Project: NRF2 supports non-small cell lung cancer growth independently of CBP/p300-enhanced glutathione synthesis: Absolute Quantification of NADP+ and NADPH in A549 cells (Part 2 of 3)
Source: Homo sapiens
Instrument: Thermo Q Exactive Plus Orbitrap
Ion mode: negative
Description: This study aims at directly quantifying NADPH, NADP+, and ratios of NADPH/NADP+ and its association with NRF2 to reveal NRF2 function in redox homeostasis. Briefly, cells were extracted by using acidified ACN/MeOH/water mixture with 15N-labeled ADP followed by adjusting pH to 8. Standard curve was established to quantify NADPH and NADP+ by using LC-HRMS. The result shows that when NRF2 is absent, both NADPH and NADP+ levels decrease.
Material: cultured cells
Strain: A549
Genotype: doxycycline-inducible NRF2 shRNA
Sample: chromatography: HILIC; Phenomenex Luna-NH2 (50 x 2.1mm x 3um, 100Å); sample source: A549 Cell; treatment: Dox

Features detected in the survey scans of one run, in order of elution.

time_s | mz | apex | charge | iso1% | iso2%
32 | 441.252 | 4.1e5 | - | - | -
32 | 665.349 | 4.0e5 | - | - | -
32 | 326.111 | 3.8e5 | - | - | -
32 | 116.973 | 1.6e5 | - | - | -
32 | 71.014 | 1.3e6 | - | - | -
32 | 353.201 | 8.6e5 | - | - | -
32 | 485.025 | 6.3e5 | - | - | -
32 | 534.495 | 6.1e5 | - | - | -
32 | 397.227 | 6.0e5 | - | - | -
32 | 337.206 | 3.8e5 | - | - | -
32 | 696.007 | 3.5e5 | - | - | -
32 | 141.026 | 1.7e6 | - | - | -
32 | 821.505 | 7.1e5 | - | - | -
32 | 687.013 | 5.0e5 | - | - | -
32 | 814.988 | 4.8e5 | - | - | -
32 | 223.038 | 4.5e5 | - | - | -
32 | 82.003 | 4.4e5 | - | - | -
32 | 553.989 | 4.4e5 | - | - | -
32 | 73.003 | 2.7e5 | - | - | -
32 | 88.563 | 2.2e5 | - | - | -
32 | 64.808 | 1.8e5 | - | - | -
33 | 354.016 | 1.4e6 | - | - | -
33 | 553.013 | 1.4e6 | 1 | 22 | -
33 | 523.001 | 9.9e5 | - | - | -
33 | 293.180 | 9.2e5 | - | - | -
33 | 223.035 | 8.5e5 | - | - | -
33 | 891.529 | 7.0e5 | - | - | -
33 | 872.037 | 6.7e5 | - | - | -
33 | 662.010 | 5.9e5 | - | - | -
33 | 518.022 | 5.2e5 | - | - | -
33 | 616.999 | 5.0e5 | - | - | -
33 | 511.025 | 4.4e5 | - | - | -
33 | 683.011 | 4.0e5 | - | - | -
33 | 453.056 | 3.9e5 | - | - | -
33 | 534.015 | 3.1e5 | - | - | -
33 | 732.497 | 3.0e5 | - | - | -
33 | 776.020 | 3.0e5 | - | - | -
33 | 63.891 | 2.8e5 | - | - | -
33 | 662.511 | 2.2e5 | - | - | -
33 | 85.595 | 1.8e5 | - | - | -
